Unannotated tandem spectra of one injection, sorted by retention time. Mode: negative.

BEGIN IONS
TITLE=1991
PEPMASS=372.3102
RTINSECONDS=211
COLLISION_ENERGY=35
70.931 988
132.942 910
136.965 999
293.209 974
END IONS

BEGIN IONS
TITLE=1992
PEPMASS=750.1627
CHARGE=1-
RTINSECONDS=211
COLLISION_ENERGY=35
86.873 415
102.966 505
123.012 621
125.101 744
143.123 736
173.019 736
209.751 847
249.002 832
286.792 893
369.919 971
406.863 845
421.284 919
457.884 846
548.173 999
573.318 928
END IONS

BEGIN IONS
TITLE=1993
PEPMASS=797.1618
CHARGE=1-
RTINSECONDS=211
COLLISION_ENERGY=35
94.109 148
95.095 149
100.058 186
105.030 159
112.985 999
116.974 181
151.135 258
213.073 234
237.976 309
477.731 393
563.554 287
END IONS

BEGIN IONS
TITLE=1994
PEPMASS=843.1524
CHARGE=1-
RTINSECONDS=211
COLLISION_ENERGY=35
97.929 417
98.073 448
100.933 999
115.920 751
127.871 609
129.046 534
129.160 558
152.875 666
158.975 909
162.948 637
165.179 767
356.904 882
390.899 848
430.842 810
482.181 857
571.528 961
662.471 851
END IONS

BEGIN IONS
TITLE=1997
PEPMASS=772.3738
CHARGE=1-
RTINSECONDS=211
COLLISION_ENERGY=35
100.933 682
107.143 185
115.920 584
127.059 178
139.849 185
139.856 187
158.974 999
197.144 215
299.285 252
399.821 237
462.283 531
594.380 636
645.303 289
704.202 262
726.477 362
END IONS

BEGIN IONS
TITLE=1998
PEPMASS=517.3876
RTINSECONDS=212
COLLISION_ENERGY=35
112.985 535
129.906 103
140.024 92
153.191 119
156.046 106
164.047 132
244.887 190
246.892 102
398.318 165
402.812 119
403.277 120
413.340 165
517.388 999
END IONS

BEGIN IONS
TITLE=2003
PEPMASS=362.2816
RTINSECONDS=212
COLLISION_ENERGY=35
61.988 999
128.973 380
205.884 350
227.796 346
286.337 365
END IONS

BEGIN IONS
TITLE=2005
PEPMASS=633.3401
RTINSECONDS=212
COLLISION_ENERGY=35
88.821 135
94.459 114
100.772 130
128.449 128
147.287 142
147.296 197
147.305 203
147.314 528
147.324 206
147.333 180
147.341 147
173.407 999
231.939 136
582.186 127
623.727 117
END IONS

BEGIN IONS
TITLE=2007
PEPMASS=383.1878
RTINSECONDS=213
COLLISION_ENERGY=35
116.928 514
168.189 416
330.731 457
383.187 999
END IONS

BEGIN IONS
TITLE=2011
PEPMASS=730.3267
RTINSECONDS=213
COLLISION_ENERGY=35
91.022 218
100.934 34
115.921 26
149.010 262
150.009 35
158.976 52
165.041 999
166.041 172
223.029 286
224.029 88
239.060 135
240.061 51
313.078 27
314.079 30
462.287 37
552.338 57
594.385 50
684.437 75
END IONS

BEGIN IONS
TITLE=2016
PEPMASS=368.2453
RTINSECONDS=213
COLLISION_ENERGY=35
95.989 116
125.098 166
156.998 150
183.049 140
199.045 204
224.076 619
232.773 138
252.107 180
268.066 321
274.773 132
296.096 583
324.092 999
END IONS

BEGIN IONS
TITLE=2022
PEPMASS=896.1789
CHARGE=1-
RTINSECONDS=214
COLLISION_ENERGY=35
93.984 446
97.982 461
99.974 456
111.132 596
113.078 584
157.904 711
243.121 999
266.015 856
314.002 901
337.380 851
373.762 799
404.423 815
END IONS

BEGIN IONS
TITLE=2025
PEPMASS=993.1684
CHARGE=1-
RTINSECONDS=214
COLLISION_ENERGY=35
100.933 540
102.951 447
124.876 574
125.055 645
151.894 689
210.926 788
221.891 771
225.202 737
264.839 704
439.005 950
595.048 856
767.385 999
END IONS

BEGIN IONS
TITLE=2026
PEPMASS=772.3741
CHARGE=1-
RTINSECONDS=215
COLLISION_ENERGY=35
100.933 999
112.884 236
112.983 273
115.920 511
125.072 238
158.974 497
175.080 323
182.026 360
188.940 344
295.942 327
393.028 366
509.679 360
511.257 380
594.380 881
701.853 363
726.479 889
745.388 404
END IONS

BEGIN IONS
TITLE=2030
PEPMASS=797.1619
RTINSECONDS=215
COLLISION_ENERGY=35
92.933 387
98.898 450
112.145 538
120.886 553
383.004 902
496.728 932
564.206 999
650.807 928
END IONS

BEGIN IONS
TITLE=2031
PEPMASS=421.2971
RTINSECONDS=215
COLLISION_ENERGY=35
89.024 848
89.874 353
91.013 325
136.940 387
148.956 999
156.122 355
165.996 370
294.931 399
309.954 338
357.280 674
END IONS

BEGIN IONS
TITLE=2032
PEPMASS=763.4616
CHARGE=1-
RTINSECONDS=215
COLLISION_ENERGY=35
92.006 51
116.904 81
164.953 122
308.034 113
311.149 258
381.227 999
627.517 380
717.566 186
END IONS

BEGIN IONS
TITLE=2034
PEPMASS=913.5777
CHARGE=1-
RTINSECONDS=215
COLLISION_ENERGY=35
97.903 21
97.936 21
107.136 29
109.052 23
115.041 25
148.082 33
257.153 171
260.163 35
277.179 51
361.901 42
509.431 42
646.522 43
752.175 41
753.349 43
913.580 999
END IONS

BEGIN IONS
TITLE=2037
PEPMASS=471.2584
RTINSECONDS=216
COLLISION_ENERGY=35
74.924 294
89.024 999
95.908 225
149.810 284
165.007 233
181.980 248
329.239 260
468.739 293
END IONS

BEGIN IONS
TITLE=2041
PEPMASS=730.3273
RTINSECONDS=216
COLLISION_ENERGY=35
91.022 244
100.934 272
115.921 241
142.103 120
149.010 137
158.976 250
165.041 999
166.040 122
173.935 118
207.142 114
223.029 224
239.060 139
462.289 310
552.337 226
594.384 205
684.435 380
721.806 137
END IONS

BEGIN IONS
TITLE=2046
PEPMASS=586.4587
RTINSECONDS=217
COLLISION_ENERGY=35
112.136 642
296.124 727
399.347 999
405.155 720
540.349 857
END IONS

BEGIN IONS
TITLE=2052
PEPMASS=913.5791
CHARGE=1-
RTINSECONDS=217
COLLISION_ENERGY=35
125.899 717
136.120 703
175.209 714
183.213 816
190.009 923
239.014 726
257.153 963
267.005 797
298.982 999
450.249 961
546.135 920
847.982 967
END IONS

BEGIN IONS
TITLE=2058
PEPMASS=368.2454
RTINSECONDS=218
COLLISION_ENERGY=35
101.108 151
162.955 180
199.044 454
224.076 720
249.104 136
264.849 148
296.097 529
324.092 999
END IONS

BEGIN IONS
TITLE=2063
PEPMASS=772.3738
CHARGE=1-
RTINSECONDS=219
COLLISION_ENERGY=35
100.933 898
107.129 228
110.107 244
112.122 281
114.956 317
115.920 312
125.042 358
125.048 308
142.048 336
158.975 999
171.197 300
187.951 352
231.169 376
462.287 860
580.094 501
594.382 875
END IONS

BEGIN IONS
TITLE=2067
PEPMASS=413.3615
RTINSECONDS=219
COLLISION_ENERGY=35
68.995 93
79.028 101
109.910 89
112.985 320
122.095 100
138.945 126
203.220 110
413.362 999
END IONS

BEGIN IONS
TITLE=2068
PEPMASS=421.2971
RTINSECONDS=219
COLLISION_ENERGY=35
67.923 263
84.105 300
89.024 999
148.956 332
256.009 285
265.199 303
287.234 303
357.281 466
383.932 321
407.658 297
END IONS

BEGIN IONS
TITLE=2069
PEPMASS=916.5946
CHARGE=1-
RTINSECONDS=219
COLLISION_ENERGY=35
95.936 81
101.039 79
196.929 146
304.907 130
430.939 147
602.878 168
636.127 158
718.739 165
839.658 182
916.598 999
END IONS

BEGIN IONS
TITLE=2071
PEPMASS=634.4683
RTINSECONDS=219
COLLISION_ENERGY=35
125.043 206
188.032 203
218.166 203
224.216 207
449.931 197
516.099 232
634.469 999
END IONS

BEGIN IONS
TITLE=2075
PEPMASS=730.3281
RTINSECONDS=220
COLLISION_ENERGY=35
100.934 696
101.852 265
115.921 563
143.979 284
154.157 257
158.975 502
165.041 307
193.019 255
319.937 271
462.287 999
552.337 574
583.750 290
594.386 315
684.435 804
END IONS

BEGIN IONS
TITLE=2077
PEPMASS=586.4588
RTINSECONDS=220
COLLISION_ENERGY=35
95.133 952
210.820 877
254.063 833
322.204 919
358.140 999
363.918 889
370.150 975
437.880 942
458.328 926
END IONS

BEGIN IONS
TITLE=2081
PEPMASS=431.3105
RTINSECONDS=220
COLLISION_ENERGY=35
156.941 862
158.978 947
188.919 973
415.857 883
417.126 837
419.218 999
END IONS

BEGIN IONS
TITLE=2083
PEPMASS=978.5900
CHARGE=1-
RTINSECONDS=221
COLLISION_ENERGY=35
117.131 552
118.025 565
125.017 704
134.853 656
147.852 622
176.085 845
185.079 716
188.851 689
255.979 850
297.762 928
311.932 783
320.876 857
477.146 999
484.927 923
505.601 848
714.990 996
788.764 928
END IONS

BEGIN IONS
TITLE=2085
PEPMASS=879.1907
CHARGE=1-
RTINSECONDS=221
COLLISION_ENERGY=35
91.021 108
93.869 94
105.896 111
107.090 102
113.036 115
162.040 154
165.040 406
208.026 169
222.236 193
223.027 999
239.058 316
336.813 204
389.191 174
572.907 215
590.764 188
622.817 195
685.281 209
736.908 225
END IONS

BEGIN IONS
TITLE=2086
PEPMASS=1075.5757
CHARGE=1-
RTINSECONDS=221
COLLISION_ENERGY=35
115.920 809
158.975 999
230.105 474
382.855 491
470.404 500
633.593 565
735.686 622
END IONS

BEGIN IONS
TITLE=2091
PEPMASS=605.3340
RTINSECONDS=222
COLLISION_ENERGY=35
100.933 868
115.920 535
158.975 999
345.171 217
425.936 197
END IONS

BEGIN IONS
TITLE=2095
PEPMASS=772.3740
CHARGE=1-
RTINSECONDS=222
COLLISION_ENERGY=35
100.933 810
109.950 268
115.920 914
124.890 331
125.033 500
127.103 302
158.974 999
194.841 363
198.005 365
252.233 415
276.859 414
311.165 442
462.284 642
536.905 432
543.715 419
594.380 915
726.475 996
END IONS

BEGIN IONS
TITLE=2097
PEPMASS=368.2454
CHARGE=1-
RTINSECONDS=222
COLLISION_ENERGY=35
73.968 132
83.012 124
132.900 150
156.998 279
183.049 276
199.044 186
207.837 126
224.076 654
230.771 147
232.815 148
251.997 221
254.048 143
268.065 161
296.096 716
324.092 999
END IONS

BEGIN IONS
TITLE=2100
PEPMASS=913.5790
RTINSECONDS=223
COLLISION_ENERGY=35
97.978 45
104.126 38
123.050 43
133.173 54
166.862 67
177.066 57
231.040 66
233.890 67
251.959 63
257.153 285
294.966 62
328.824 73
344.395 64
429.137 66
458.212 66
523.920 65
913.580 999
END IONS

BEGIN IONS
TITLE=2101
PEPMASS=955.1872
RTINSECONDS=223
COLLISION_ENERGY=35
103.051 269
108.021 308
195.065 526
223.027 999
405.196 473
420.740 474
486.666 531
517.717 532
630.310 471
805.293 578
916.595 722
END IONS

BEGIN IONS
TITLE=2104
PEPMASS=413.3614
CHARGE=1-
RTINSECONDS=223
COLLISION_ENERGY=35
68.995 87
75.008 94
80.012 60
92.089 66
107.058 66
112.985 108
122.926 59
237.836 80
286.056 69
413.362 999
END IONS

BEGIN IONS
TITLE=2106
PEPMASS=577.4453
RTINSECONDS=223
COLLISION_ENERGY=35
109.060 124
142.912 109
143.930 122
162.104 313
169.133 122
171.101 158
219.174 999
277.216 332
281.247 310
286.142 119
295.226 508
299.258 332
301.113 136
312.100 144
533.456 513
END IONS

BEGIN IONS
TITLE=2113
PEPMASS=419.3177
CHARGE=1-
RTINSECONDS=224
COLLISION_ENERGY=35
89.024 999
95.885 316
125.061 368
125.067 358
148.956 565
216.943 386
357.281 380
375.275 474
END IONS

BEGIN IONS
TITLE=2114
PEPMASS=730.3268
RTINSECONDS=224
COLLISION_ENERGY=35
100.933 476
158.976 851
179.836 254
214.889 283
234.021 290
240.241 276
295.200 270
390.353 276
423.046 275
430.855 308
462.288 999
552.338 687
574.304 300
594.383 471
617.140 274
651.602 285
684.436 599
END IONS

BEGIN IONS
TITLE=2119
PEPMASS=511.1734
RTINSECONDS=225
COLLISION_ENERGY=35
76.929 159
90.122 153
102.956 270
126.926 158
136.994 156
238.869 207
238.931 333
306.917 280
333.072 999
349.088 166
364.184 193
465.169 829
480.967 212
END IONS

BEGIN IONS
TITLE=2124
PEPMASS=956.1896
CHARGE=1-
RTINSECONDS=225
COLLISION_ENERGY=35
125.101 580
141.069 501
143.968 594
156.875 624
191.861 680
223.028 806
324.294 689
507.344 832
516.090 892
530.079 843
601.620 883
646.939 719
676.811 999
723.934 788
908.110 834
END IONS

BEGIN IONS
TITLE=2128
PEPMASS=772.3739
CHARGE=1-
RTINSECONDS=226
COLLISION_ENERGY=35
91.905 185
100.933 895
107.087 198
115.920 403
123.903 227
137.137 265
158.975 999
165.059 279
173.835 323
189.067 275
326.288 356
462.287 384
594.382 659
619.243 363
END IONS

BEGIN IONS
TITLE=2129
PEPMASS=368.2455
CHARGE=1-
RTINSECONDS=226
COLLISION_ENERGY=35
89.001 170
144.068 170
154.112 168
156.998 365
157.980 180
183.049 347
199.044 315
203.060 168
224.076 633
237.258 210
243.740 172
272.172 169
296.097 723
324.092 999
END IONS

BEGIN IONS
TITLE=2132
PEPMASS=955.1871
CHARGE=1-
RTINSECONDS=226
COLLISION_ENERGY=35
98.097 355
223.026 999
291.876 672
333.001 688
465.907 909
589.163 858
719.107 818
830.713 797
END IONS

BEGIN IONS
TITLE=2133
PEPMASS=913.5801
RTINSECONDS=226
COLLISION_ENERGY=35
94.952 74
102.950 83
109.043 98
189.806 129
191.934 134
194.940 129
241.245 147
252.848 161
257.154 263
913.581 999
END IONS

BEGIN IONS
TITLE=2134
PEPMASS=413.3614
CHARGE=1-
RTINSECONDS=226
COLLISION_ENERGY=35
68.995 104
80.916 58
112.985 168
413.362 999
END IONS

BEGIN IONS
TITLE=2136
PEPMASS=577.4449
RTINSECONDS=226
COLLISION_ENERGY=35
80.079 82
83.894 96
155.167 107
162.104 183
192.869 86
196.881 105
203.085 105
213.029 101
219.174 999
281.248 175
295.227 152
304.912 225
355.746 100
421.849 99
484.346 92
504.907 102
533.457 548
577.438 177
END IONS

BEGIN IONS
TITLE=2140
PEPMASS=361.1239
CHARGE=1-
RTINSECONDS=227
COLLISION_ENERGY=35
61.988 999
89.977 65
91.933 76
154.994 70
END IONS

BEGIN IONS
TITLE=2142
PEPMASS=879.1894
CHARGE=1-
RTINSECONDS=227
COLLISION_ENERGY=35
92.020 414
143.816 577
149.009 755
186.948 793
428.175 821
511.745 934
582.698 899
803.750 794
836.414 999
END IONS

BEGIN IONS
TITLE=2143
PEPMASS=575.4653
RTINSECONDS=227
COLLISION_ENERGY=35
98.851 154
151.013 181
189.230 155
194.088 148
230.257 166
293.211 542
352.843 183
476.577 167
481.828 177
508.863 167
575.458 999
END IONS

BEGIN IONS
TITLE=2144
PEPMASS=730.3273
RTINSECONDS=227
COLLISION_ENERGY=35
100.934 576
107.142 219
115.921 287
158.975 285
394.851 252
462.288 936
552.339 999
583.301 219
589.589 270
594.385 642
684.436 784
689.342 221
696.118 235
END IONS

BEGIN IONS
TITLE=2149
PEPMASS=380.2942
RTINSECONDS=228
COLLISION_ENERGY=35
68.095 45
152.013 44
206.968 49
229.755 42
275.302 43
330.856 42
380.294 999
END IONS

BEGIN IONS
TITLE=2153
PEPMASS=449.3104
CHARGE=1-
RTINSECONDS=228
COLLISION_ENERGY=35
75.997 76
79.112 76
101.987 78
296.311 77
337.346 330
383.351 999
407.351 164
442.472 80
END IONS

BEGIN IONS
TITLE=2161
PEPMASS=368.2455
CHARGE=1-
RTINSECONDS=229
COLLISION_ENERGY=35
121.874 118
156.998 135
183.050 145
199.044 201
224.076 573
237.090 135
239.979 115
251.998 176
266.014 139
268.066 343
296.097 489
314.923 145
324.092 999
END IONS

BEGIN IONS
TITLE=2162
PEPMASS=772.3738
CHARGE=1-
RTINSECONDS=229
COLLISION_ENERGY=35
98.916 138
100.933 811
102.956 149
114.102 157
115.920 470
116.090 194
116.095 180
122.128 178
129.983 215
158.975 999
214.211 229
340.004 223
340.028 242
401.994 271
416.743 289
462.283 625
594.381 386
628.159 292
END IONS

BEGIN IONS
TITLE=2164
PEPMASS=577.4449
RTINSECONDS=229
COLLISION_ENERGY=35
113.977 485
174.956 583
219.175 864
233.844 494
304.912 599
441.309 457
533.456 999
END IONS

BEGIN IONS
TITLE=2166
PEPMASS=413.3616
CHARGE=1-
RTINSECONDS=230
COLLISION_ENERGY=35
68.995 90
103.918 61
112.985 253
127.983 63
154.197 56
267.083 64
313.733 56
392.953 82
413.362 999
END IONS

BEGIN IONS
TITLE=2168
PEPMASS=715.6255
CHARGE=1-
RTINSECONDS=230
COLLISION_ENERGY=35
149.117 41
246.181 45
253.235 46
337.349 204
343.139 42
383.037 47
383.354 999
427.853 44
442.232 47
473.807 45
596.445 47
678.947 42
END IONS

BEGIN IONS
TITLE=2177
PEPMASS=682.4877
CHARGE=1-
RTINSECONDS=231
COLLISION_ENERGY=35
112.985 90
131.129 76
196.937 87
322.331 76
337.346 298
383.351 999
418.809 72
END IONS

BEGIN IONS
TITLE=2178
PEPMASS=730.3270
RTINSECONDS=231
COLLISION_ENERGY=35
100.934 629
115.921 230
134.922 229
151.019 196
158.976 704
230.831 240
462.288 999
475.502 254
504.823 236
519.729 231
552.338 662
594.387 729
617.096 237
644.587 250
644.841 210
684.436 952
694.472 218
END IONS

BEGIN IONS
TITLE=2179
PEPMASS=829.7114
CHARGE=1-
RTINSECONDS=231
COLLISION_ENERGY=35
89.908 55
89.912 42
95.018 47
125.030 69
136.041 83
177.000 81
277.693 97
304.975 127
312.907 101
329.376 113
337.346 245
383.351 999
432.682 107
490.021 95
691.273 111
742.697 125
760.639 111
END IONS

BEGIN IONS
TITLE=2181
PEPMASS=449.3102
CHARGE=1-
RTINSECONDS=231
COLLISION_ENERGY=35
70.960 26
102.979 30
337.346 400
339.943 32
383.351 999
387.717 36
END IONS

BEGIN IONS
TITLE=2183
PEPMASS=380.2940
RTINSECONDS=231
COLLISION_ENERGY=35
68.078 64
152.955 64
160.902 58
278.338 67
293.976 62
380.294 999
END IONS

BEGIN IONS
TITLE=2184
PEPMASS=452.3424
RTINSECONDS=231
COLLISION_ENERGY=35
121.924 111
259.310 132
293.149 135
309.008 137
338.350 340
384.355 999
440.525 129
452.344 145
END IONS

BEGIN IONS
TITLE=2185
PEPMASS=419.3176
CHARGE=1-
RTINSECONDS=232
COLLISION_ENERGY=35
81.939 178
89.024 999
102.908 190
133.150 160
137.967 196
148.956 346
190.109 162
196.157 181
212.140 222
284.930 175
357.282 212
403.452 165
END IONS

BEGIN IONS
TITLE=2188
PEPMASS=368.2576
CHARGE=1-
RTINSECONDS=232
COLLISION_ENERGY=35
74.918 127
115.910 122
116.050 500
156.997 248
159.951 143
181.034 133
199.044 318
224.076 754
226.019 159
233.942 143
240.034 160
266.014 167
268.065 227
296.097 604
324.092 999
368.258 812
END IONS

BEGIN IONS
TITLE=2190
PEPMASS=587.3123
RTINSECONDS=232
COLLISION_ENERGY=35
79.880 97
151.133 104
191.970 122
337.346 169
383.351 999
451.339 443
575.649 118
END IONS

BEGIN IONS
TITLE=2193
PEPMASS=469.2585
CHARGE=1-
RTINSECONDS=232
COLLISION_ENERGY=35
68.049 363
99.938 439
112.985 865
141.031 491
230.182 405
333.072 999
373.293 384
405.291 403
423.121 774
END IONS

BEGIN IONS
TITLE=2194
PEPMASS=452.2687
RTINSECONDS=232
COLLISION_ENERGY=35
104.011 134
155.161 112
259.848 129
274.705 123
338.349 374
384.355 999
END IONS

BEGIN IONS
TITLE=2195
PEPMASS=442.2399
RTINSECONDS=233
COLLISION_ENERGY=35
68.938 994
100.079 986
133.024 925
210.073 999
286.999 939
END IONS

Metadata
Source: Homo sapiens
MS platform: Obitrap ID-X Tribrid
Sample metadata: clinical group: deceased body donor; material: tibial bone; method: HILIC, negative ESI, metabolomics; time: 790 days post-mortem; decomposition stage: Skeletonised
Project: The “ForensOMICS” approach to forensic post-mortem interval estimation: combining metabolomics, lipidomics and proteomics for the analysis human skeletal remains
